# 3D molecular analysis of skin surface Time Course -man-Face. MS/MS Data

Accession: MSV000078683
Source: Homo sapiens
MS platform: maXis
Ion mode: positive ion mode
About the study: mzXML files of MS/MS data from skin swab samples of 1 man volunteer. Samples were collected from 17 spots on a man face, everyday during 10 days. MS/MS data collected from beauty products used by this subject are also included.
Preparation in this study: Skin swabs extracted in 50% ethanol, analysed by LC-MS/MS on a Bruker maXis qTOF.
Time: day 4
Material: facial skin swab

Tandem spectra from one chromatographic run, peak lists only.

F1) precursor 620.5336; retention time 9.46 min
225.092	62
226.950	60
270.990	60
314.931	55
335.207	90
351.220	78
362.920	60
409.285	62
431.913	76
483.338	78
489.330	100
511.411	55
550.436	81
583.882	57
589.836	83
599.714	59
607.724	62
616.544	59
617.379	71
617.448	59
617.554	74
618.398	55

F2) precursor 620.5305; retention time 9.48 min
95.084	17
239.059	18
250.955	13
282.280	19
310.321	19
335.178	16
357.179	14
358.395	24
421.233	13
436.325	13
450.325	13
478.916	19
488.885	13
518.696	13
550.384	15
599.689	19
616.914	13
617.507	17
618.400	28
618.481	17
618.618	19
620.522	100

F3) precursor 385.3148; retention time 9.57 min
116.110	100
160.015	86
182.981	14
363.952	80
383.208	89
383.286	52

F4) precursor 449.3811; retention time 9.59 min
167.030	26
226.952	73
242.926	78
243.934	63
259.025	27
261.029	48
270.325	32
283.248	42
342.300	39
370.820	38
377.371	16
381.306	38
446.294	45
447.291	22
447.342	63
449.374	100

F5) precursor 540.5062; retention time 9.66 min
132.986	20
226.961	31
236.229	26
238.738	25
250.161	24
250.253	43
251.264	19
268.971	24
270.982	39
327.219	27
336.919	29
338.970	27
407.148	25
504.475	51
505.458	22
505.494	20
516.675	36
522.494	100
522.555	22
523.502	21
524.472	20
538.256	23

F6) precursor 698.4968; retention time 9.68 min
77.948	35
135.055	33
158.964	54
185.927	34
294.934	53
311.299	48
329.167	32
330.241	34
389.192	32
430.917	100
561.439	59
566.896	50
567.882	33
634.874	47
635.752	31
653.774	30
669.457	54
695.575	32
695.998	31
696.506	52
696.767	36
696.992	32

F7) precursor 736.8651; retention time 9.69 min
159.958	29
226.951	100
255.870	33
301.207	27
413.302	26
429.501	31
430.915	62
470.046	26
472.902	26
495.260	31
495.424	28
533.041	26
599.469	26
668.414	34
669.459	26
669.964	45
671.093	28
683.191	33
692.472	32
702.517	26
734.973	28
735.065	33

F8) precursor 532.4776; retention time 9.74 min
158.958	79
226.945	100
237.215	51
264.942	44
271.241	67
280.123	90
293.832	63
362.920	54
391.219	44
394.161	48
430.915	54
463.199	65
463.924	51
473.667	57
488.368	57
495.303	49
498.315	79
529.269	60
529.390	63
529.456	52
530.386	79
530.464	57

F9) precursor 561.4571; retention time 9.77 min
218.920	26
264.262	34
269.902	23
281.297	25
282.278	43
283.276	54
284.098	20
284.142	21
362.911	21
410.045	23
412.750	12
422.880	31
430.907	21
477.226	25
519.157	12
558.448	33
558.504	28
559.378	100
559.445	32
559.483	26
559.878	82
